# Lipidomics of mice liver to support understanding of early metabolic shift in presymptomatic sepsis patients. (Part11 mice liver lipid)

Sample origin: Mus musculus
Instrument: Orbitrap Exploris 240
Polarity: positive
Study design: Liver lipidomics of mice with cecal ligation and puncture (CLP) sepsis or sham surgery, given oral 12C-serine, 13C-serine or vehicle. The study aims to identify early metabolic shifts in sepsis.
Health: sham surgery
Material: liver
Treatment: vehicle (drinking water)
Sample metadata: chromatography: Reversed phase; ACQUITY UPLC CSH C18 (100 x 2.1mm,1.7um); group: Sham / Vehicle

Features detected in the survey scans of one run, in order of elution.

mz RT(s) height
914.783 914 1.8e5
841.246 915 3.5e5
840.706 915 3.3e5
941.781 915 1.8e5
906.849 915 1.6e5
908.790 915 1.6e5
966.756 916 4.8e5
971.710 916 3.3e5
845.663 916 2.1e5
861.635 916 2.0e5
1467.493 917 6.5e5
1493.023 917 5.1e5
987.684 917 3.1e5
1452.458 917 2.1e5
1022.817 917 1.6e5
1466.493 917 3.8e5
1156.402 917 2.8e5
841.707 917 1.6e5
896.769 917 1.5e5
1451.457 917 1.4e5
866.723 918 6.9e5
768.708 919 1.6e5
916.739 919 9.0e5
937.668 919 6.1e5
921.695 919 5.8e5
871.678 919 4.0e5
887.653 919 3.6e5
922.784 919 2.9e5
972.802 919 2.9e5
712.645 919 2.5e5
958.789 919 1.7e5
717.601 919 1.7e5
963.684 922 1.0e6
947.710 922 9.5e5
998.817 922 6.3e5
892.739 924 1.7e6
942.754 924 1.7e6
1013.699 924 1.2e6
897.696 924 1.1e6
997.726 924 1.0e6
